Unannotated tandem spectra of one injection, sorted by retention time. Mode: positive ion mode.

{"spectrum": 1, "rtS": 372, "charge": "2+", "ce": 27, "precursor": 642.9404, "mz_values": [81.069, 89.059, 95.049, 95.085, 111.043, 133.085, 171.137, 173.501, 177.111, 199.168, 200.171, 227.199, 228.202, 255.230, 256.234, 287.146, 408.091, 543.325], "intensity_values": [11, 27, 7, 10, 8, 28, 39, 19, 11, 97, 9, 100, 18, 44, 8, 7, 7, 7]}

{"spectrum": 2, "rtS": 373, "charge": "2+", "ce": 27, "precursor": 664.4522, "mz_values": [89.059, 133.085, 133.100, 147.080, 171.137, 173.504, 184.072, 199.168, 227.199, 255.230, 287.147, 335.183, 495.264, 496.266, 551.326, 552.329, 608.391, 664.454], "intensity_values": [30, 38, 18, 35, 80, 30, 11, 87, 95, 100, 12, 13, 14, 39, 17, 66, 51, 22]}

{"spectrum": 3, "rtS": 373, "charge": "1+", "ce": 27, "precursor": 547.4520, "mz_values": [81.020, 81.069, 93.069, 95.085, 104.106, 107.085, 109.100, 121.100, 133.100, 134.104, 212.780, 488.280, 510.596], "intensity_values": [27, 43, 28, 36, 32, 53, 41, 43, 100, 62, 31, 86, 31]}

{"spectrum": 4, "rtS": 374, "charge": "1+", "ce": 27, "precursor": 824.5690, "mz_values": [171.137, 184.072, 199.168, 227.199, 309.277], "intensity_values": [83, 9, 6, 100, 23]}

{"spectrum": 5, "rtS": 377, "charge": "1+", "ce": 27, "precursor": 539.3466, "mz_values": [95.975, 104.106, 110.957, 123.935, 184.072, 185.076, 201.231, 283.261, 284.265, 479.337, 495.281, 510.440, 521.375, 539.346], "intensity_values": [5, 32, 6, 5, 49, 8, 5, 16, 34, 16, 5, 6, 10, 100]}

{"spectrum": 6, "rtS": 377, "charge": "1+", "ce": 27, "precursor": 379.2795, "mz_values": [76.954, 89.059, 95.085, 109.064, 109.101, 111.080, 133.100, 153.090, 318.306, 319.192, 379.279], "intensity_values": [8, 17, 12, 13, 12, 18, 24, 15, 11, 9, 100]}

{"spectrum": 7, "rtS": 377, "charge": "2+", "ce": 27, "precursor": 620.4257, "mz_values": [89.059, 90.066, 133.085, 171.137, 173.496, 177.111, 199.095, 199.168, 215.248, 227.199, 228.202, 243.122, 253.113, 255.230, 257.466, 288.921, 311.292, 693.923], "intensity_values": [25, 8, 23, 46, 10, 8, 6, 95, 6, 100, 6, 9, 6, 51, 6, 7, 11, 6]}

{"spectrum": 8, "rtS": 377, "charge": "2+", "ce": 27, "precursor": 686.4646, "mz_values": [89.059, 129.065, 130.049, 133.085, 147.076, 171.137, 173.496, 173.505, 199.168, 227.199, 255.230, 406.145, 407.289, 408.291, 521.250, 522.253, 686.463, 1089.724], "intensity_values": [27, 30, 27, 32, 35, 45, 42, 40, 52, 42, 66, 11, 17, 13, 18, 52, 100, 11]}

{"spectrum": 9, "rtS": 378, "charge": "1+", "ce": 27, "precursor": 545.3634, "mz_values": [91.054, 127.074, 133.100, 134.104, 147.080, 149.095, 153.090, 154.093, 171.101, 213.147, 214.151], "intensity_values": [5, 6, 100, 46, 7, 5, 16, 6, 9, 7, 5]}

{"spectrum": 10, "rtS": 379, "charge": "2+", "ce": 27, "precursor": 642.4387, "mz_values": [89.059, 95.085, 111.044, 133.085, 133.101, 155.069, 171.137, 173.502, 177.112, 199.168, 227.199, 255.230, 293.209, 311.292, 331.174, 407.404, 407.504, 455.600], "intensity_values": [31, 9, 9, 42, 10, 12, 85, 42, 14, 100, 84, 94, 10, 33, 9, 9, 8, 8]}

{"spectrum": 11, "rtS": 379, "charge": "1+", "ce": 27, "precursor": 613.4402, "mz_values": [117.026, 129.101, 143.023, 147.004, 234.988, 317.206, 407.204, 537.899, 555.306, 567.969, 595.428, 613.440], "intensity_values": [1, 2, 1, 2, 1, 7, 2, 1, 2, 1, 8, 100]}

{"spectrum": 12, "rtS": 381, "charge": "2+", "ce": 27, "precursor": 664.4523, "mz_values": [89.059, 133.085, 133.100, 147.080, 153.090, 171.137, 173.498, 184.072, 199.168, 227.199, 255.231, 335.183, 495.263, 496.266, 551.325, 552.327, 608.391, 664.456], "intensity_values": [35, 29, 35, 100, 27, 82, 60, 21, 63, 61, 87, 29, 26, 68, 21, 100, 70, 34]}

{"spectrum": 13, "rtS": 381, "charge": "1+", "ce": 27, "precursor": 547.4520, "mz_values": [81.069, 95.085, 101.887, 104.106, 107.085, 109.100, 134.104, 148.119, 171.167, 215.819, 270.313, 386.090], "intensity_values": [76, 77, 66, 74, 69, 100, 93, 64, 69, 69, 65, 82]}

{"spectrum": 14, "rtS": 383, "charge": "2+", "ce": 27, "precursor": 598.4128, "mz_values": [87.044, 89.059, 95.085, 133.085, 133.100, 153.091, 171.137, 173.496, 173.505, 177.111, 199.168, 227.199, 242.633, 255.230, 285.168, 311.292, 408.392, 567.119], "intensity_values": [13, 27, 8, 38, 63, 11, 38, 16, 11, 8, 62, 70, 6, 48, 6, 100, 7, 6]}

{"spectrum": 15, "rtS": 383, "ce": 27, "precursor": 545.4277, "mz_values": [127.075, 133.100, 134.104, 147.079, 148.843, 148.855, 153.090, 154.093, 171.101, 213.147, 214.150, 465.293], "intensity_values": [6, 100, 43, 7, 5, 5, 15, 8, 7, 8, 8, 5]}

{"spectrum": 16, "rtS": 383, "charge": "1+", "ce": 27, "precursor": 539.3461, "mz_values": [184.072, 284.265, 409.284, 465.274, 521.334, 539.346], "intensity_values": [1, 1, 1, 1, 2, 100]}

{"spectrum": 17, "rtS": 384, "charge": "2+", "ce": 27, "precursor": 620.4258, "mz_values": [84.290, 87.043, 89.059, 100.276, 109.101, 133.085, 155.070, 171.137, 173.498, 177.111, 199.168, 227.199, 243.121, 255.230, 287.148, 311.292, 406.918, 412.669], "intensity_values": [8, 13, 36, 9, 11, 44, 9, 65, 44, 15, 68, 75, 11, 67, 8, 100, 9, 9]}

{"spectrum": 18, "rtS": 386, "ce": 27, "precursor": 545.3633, "mz_values": [127.075, 133.100, 134.104, 147.080, 153.090, 154.093, 171.101, 213.147, 231.157, 347.229, 465.293], "intensity_values": [8, 100, 45, 4, 17, 8, 9, 9, 6, 4, 13]}

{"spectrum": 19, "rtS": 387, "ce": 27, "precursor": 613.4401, "mz_values": [88.979, 129.101, 148.838, 148.850, 148.858, 148.925, 179.941, 197.878, 199.168, 200.171, 227.199, 264.244, 301.952, 317.207, 321.336, 513.352, 595.432, 613.440], "intensity_values": [2, 6, 5, 5, 3, 13, 2, 3, 4, 2, 5, 2, 2, 8, 2, 3, 10, 100]}

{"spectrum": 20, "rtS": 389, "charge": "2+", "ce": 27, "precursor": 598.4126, "mz_values": [87.044, 89.059, 111.043, 133.085, 133.101, 155.070, 171.137, 173.503, 175.096, 177.112, 199.168, 227.199, 241.136, 255.230, 311.292, 312.297, 416.087, 588.019], "intensity_values": [8, 24, 6, 23, 18, 7, 18, 24, 5, 8, 17, 27, 4, 18, 100, 8, 4, 4]}

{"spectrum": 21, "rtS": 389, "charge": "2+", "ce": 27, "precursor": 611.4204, "mz_values": [89.059, 133.085, 171.137, 173.494, 173.503, 177.111, 199.168, 227.199, 228.203, 611.425], "intensity_values": [6, 7, 4, 6, 14, 5, 98, 100, 6, 10]}

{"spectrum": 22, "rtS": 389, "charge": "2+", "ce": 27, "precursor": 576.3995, "mz_values": [87.043, 89.059, 133.085, 171.137, 173.503, 177.111, 199.168, 227.199, 255.230, 311.292, 312.295], "intensity_values": [4, 14, 18, 4, 7, 6, 7, 9, 4, 100, 7]}

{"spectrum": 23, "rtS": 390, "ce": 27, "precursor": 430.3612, "mz_values": [90.976, 120.080, 141.130, 147.866, 158.963, 166.085, 204.150, 226.950, 295.779, 304.308, 322.317, 338.339, 339.342, 346.017, 370.328], "intensity_values": [53, 76, 7, 7, 88, 100, 8, 38, 6, 8, 11, 11, 37, 7, 40]}

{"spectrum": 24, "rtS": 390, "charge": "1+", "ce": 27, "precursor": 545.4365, "mz_values": [90.976, 127.075, 133.100, 134.104, 149.095, 153.090, 171.100, 213.147, 214.150, 465.293], "intensity_values": [5, 5, 100, 36, 6, 11, 6, 5, 7, 14]}

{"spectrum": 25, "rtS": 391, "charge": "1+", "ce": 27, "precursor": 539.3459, "mz_values": [184.072, 284.264, 409.282, 465.357, 521.335, 539.346], "intensity_values": [1, 1, 2, 1, 1, 100]}

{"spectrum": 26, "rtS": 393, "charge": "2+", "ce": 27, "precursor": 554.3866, "mz_values": [89.059, 99.044, 133.085, 155.069, 177.111, 311.292, 312.296], "intensity_values": [12, 4, 16, 4, 6, 100, 7]}

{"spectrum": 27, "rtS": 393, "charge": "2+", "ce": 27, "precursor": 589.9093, "mz_values": [89.059, 95.085, 133.085, 173.503, 199.168, 200.171, 227.199, 228.202], "intensity_values": [6, 5, 7, 5, 96, 13, 100, 16]}

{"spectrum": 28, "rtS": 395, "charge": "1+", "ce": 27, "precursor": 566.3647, "mz_values": [158.963, 226.950, 436.301, 548.356, 566.364], "intensity_values": [1, 3, 1, 2, 100]}

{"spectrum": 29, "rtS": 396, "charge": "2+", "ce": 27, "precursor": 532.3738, "mz_values": [89.059, 133.085, 177.111, 311.292, 312.296], "intensity_values": [13, 14, 5, 100, 6]}

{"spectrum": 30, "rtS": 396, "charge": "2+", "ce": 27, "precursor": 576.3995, "mz_values": [87.043, 89.059, 111.043, 133.085, 155.069, 173.495, 173.504, 177.111, 199.168, 227.199, 255.230, 311.292, 312.298], "intensity_values": [6, 13, 4, 15, 5, 7, 9, 5, 5, 6, 5, 100, 6]}

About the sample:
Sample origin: Helicoverpa armigera
Mass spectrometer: Thermo Fusion Tribrid Orbitrap
Sample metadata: medium: artificial diet; treatment: artificial diet with rCanPI-7 protease inhibitor; method: positive mode; material: whole larvae; time: mid response (12-24 h); sample source: Mid
Data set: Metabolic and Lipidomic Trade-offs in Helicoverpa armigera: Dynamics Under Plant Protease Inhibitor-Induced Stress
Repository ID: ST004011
